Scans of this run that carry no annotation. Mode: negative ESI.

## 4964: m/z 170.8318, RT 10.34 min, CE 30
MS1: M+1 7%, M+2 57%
126.8794 100
170.8317 62

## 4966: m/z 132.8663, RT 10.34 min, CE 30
50.3256 2
101.2459 2
126.3525 2
126.4543 2
132.8662 100

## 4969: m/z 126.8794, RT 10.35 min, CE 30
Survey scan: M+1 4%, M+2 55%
78.0601 6
110.0550 6
126.8794 100

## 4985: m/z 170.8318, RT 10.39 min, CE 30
126.8795 100
170.8318 42

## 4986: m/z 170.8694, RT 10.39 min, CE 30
126.8794 100

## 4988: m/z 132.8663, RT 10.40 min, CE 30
52.0310 2
52.1408 2
64.5657 2
132.8663 100

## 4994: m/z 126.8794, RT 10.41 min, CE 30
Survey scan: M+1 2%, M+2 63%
54.6381 11
126.8795 100

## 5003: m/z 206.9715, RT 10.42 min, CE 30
75.0016 2
118.9913 36
162.9813 100
206.9714 24

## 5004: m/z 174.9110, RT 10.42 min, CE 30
118.9646 19
146.9596 100

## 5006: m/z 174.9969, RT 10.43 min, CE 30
118.9646 19
146.9595 100

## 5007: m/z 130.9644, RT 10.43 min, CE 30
90.9698 8
118.9646 100

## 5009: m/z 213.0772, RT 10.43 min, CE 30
63.9606 5
64.9686 12
147.0996 6
149.1153 11
157.0132 2
203.8251 2
213.0770 100

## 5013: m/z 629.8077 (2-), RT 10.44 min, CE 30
146.9599 24
174.9545 90
265.8926 2
304.2018 4
304.9129 100
305.9186 2
434.8711 32
564.8289 16
644.2015 2
694.7833 8
824.7390 7

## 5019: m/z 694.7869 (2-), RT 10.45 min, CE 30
146.9594 12
174.9546 79
304.9128 100
434.8698 36
564.8280 25
694.7850 8
824.7460 4
954.7021 3

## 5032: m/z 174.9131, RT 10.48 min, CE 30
118.9646 19
146.9596 100

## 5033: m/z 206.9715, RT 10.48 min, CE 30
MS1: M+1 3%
118.9915 42
162.9814 100
206.9721 25

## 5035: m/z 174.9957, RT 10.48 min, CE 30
118.9647 19
146.9596 100

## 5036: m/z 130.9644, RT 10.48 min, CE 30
90.9696 8
118.9646 100

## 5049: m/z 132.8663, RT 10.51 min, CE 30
62.9347 3
65.8037 3
90.2103 2
109.4178 3
132.8661 100

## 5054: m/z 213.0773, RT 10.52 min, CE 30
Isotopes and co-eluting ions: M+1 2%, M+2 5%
63.9607 5
64.9686 11
72.9348 1
78.0573 1
147.0997 5
149.1153 9
194.9924 1
213.0770 100

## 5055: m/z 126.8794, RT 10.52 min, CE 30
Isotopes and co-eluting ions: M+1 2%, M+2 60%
50.0370 5
63.8854 5
126.8795 100

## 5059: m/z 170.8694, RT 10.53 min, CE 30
126.8794 100

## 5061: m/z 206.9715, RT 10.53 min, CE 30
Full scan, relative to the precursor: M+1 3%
75.0016 3
81.9669 3
118.9915 44
161.0459 3
162.9814 100
206.9719 28

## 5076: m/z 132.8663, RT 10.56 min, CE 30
55.4718 2
55.6576 2
104.7334 2
126.2825 2
132.8663 100

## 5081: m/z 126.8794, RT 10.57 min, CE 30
50.9605 5
73.4252 6
77.2775 5
126.8795 100

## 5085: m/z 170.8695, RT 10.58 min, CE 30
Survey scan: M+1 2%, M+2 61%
126.8795 100

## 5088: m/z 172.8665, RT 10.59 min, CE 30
128.8765 100

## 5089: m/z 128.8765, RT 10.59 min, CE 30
53.0916 7
55.2212 7
70.6538 7
82.2296 8
85.7657 8
96.2880 7
117.8097 7
128.8765 100

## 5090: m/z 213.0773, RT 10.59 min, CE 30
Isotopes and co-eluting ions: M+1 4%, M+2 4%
63.9607 4
64.9687 14
147.0995 3
149.1149 8
199.0284 8
213.0770 100

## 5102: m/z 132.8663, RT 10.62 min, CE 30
56.6599 2
110.6635 2
119.4059 2
129.2405 2
132.8663 100

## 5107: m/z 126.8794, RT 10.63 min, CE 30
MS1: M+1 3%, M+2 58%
66.6665 4
114.5708 4
118.5380 4
126.8795 100

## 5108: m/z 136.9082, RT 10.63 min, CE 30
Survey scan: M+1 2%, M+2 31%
57.1462 7
79.6189 7
89.4691 7
92.9182 100

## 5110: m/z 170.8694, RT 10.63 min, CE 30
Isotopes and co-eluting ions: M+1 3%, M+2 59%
126.8794 100

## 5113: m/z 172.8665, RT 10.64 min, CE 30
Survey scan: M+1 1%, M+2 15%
128.8765 100

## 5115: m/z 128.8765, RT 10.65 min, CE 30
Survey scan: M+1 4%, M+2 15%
62.7230 5
63.3460 5
74.8607 5
94.7025 6
109.6614 6
123.7831 6
128.8766 100

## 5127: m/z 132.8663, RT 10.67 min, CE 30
51.7897 2
71.8907 2
77.1428 2
80.1286 2
81.7621 2
97.5105 2
97.7604 2
132.8663 100

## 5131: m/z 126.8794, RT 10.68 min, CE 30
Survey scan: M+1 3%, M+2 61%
70.1773 3
102.4822 2
117.0239 2
126.8794 100

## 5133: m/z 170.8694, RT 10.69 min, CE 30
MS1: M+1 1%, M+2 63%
126.8794 100

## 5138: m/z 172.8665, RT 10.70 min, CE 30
128.8765 100

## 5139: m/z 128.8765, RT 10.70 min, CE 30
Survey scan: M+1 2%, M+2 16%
54.3847 5
109.3850 5
128.8765 100

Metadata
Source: Homo sapiens
MS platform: Thermo Q Exactive Plus Orbitrap
Material: jejunum lumen supernatant
Time: time point 18
Method: HILIC, negative mode
Run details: factor: Time point 18
Study: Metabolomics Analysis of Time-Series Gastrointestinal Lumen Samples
